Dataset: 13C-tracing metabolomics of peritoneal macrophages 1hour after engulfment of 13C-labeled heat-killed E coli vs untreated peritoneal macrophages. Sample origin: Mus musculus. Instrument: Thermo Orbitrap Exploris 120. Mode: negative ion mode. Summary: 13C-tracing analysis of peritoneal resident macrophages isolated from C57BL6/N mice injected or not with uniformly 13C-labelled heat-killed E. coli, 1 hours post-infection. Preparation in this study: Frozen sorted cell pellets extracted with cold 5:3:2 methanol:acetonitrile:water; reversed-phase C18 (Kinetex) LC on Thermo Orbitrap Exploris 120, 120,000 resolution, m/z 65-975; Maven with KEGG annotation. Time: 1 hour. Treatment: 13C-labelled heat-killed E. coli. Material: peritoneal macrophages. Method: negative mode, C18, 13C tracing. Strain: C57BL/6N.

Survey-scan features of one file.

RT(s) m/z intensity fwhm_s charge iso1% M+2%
108 437.195 1.4e5 1 - - -
108 320.099 1.4e5 4 - - -
108 242.074 1.3e5 5 - - -
108 199.061 1.3e5 4 - - -
108 425.176 1.2e5 1 - - -
108 327.109 1.2e5 7 - - -
108 194.049 1.0e5 2 - - -
108 155.108 9.9e4 3 - - -
108 300.098 7.7e5 5 1 24 -
108 195.103 6.9e5 3 - - -
108 337.178 6.1e5 1 - - -
108 249.153 5.3e5 2 - - -
108 423.179 4.5e5 2 - - -
108 269.103 4.4e5 11 - - -
108 286.083 4.1e5 5 - - -
108 406.135 3.4e5 3 - - -
108 362.970 3.3e5 1 - - -
108 318.980 3.2e5 1 - - -
108 273.171 3.0e5 2 - - -
108 335.673 2.9e5 1 - - -
108 380.156 2.5e5 2 - - -
108 209.082 2.2e5 6 - - -
108 293.080 2.1e5 4 - - -
108 201.150 2.0e5 3 - - -
108 177.092 1.9e5 4 - - -
108 156.991 1.7e5 7 - - -
108 281.088 1.6e5 4 - - -
108 175.080 1.6e5 4 - - -
108 409.164 1.4e5 2 - - -
108 345.240 1.3e5 1 - - -
108 125.061 1.2e5 4 - - -
108 93.001 1.1e5 3 - - -
108 433.172 1.1e5 4 - - -
108 445.172 1.0e5 4 - - -
108 141.056 1.0e5 7 - - -
108 402.222 1.0e5 2 - - -
109 311.113 2.3e5 7 - - -
109 332.180 2.0e5 7 - - -
109 160.936 1.9e5 11 - - -
109 293.124 1.3e5 1 - - -
109 367.153 1.3e5 3 - - -
109 199.134 8.9e5 3 1 15 -
109 330.676 4.7e5 2 - - -
109 228.161 4.2e5 2 - - -
109 403.161 3.5e5 6 - - -
109 321.081 2.5e5 4 - - -
109 481.221 2.4e5 2 - - -
109 461.203 2.4e5 11 - - -
109 379.116 2.3e5 4 - - -
109 662.360 2.3e5 1 - - -
109 448.182 2.1e5 6 - - -
109 329.171 2.1e5 1 - - -
109 276.054 2.1e5 5 - - -
109 325.148 1.9e5 2 - - -
109 329.673 1.9e5 1 - - -
109 377.022 1.5e5 5 - - -
109 267.073 1.5e5 4 - - -
109 444.142 1.4e5 2 - - -
109 522.219 1.4e5 3 - - -
109 508.204 1.2e5 2 - - -
109 423.143 1.0e5 3 - - -
109 241.145 8.7e5 4 1 16 -
109 445.244 8.3e5 3 1 23 -
109 389.145 4.0e5 4 - - -
109 145.051 3.3e5 10 - - -
109 464.177 2.4e5 5 - - -
109 438.198 1.7e5 3 - - -
109 375.130 1.6e5 5 - - -
109 153.056 1.6e5 9 - - -
109 411.179 1.5e5 1 - - -
109 97.029 1.4e5 2 - - -
109 377.218 1.4e5 6 - - -
109 563.181 1.4e5 2 - - -
109 222.067 1.3e5 2 - - -
109 407.192 1.3e5 2 - - -
109 307.065 1.1e5 2 - - -
109 437.158 1.1e5 4 - - -
109 330.128 1.1e5 4 - - -
110 305.161 9.2e5 5 1 17 -
110 283.119 8.5e5 7 - - -
110 155.071 7.5e5 10 - - -
110 447.134 3.1e5 1 - - -
110 508.240 2.8e5 2 - - -
110 171.066 2.8e5 4 - - -
110 321.156 2.4e5 3 - - -
110 459.187 1.8e5 9 - - -
110 276.058 1.5e5 5 - - -
110 478.193 1.5e5 4 - - -
110 285.134 9.0e5 9 - - -
110 429.177 6.4e5 2 - - -
110 445.208 5.0e5 9 - - -
110 269.140 4.9e5 12 - - -
110 261.098 3.9e5 7 - - -
110 146.025 3.5e5 2 - - -
110 287.080 3.2e5 5 - - -
110 633.150 2.1e5 1 - - -
110 71.014 1.6e5 12 - - -
110 223.125 1.2e5 4 - - -
110 404.156 1.1e5 2 - - -
110 357.156 1.0e6 8 1 18 -
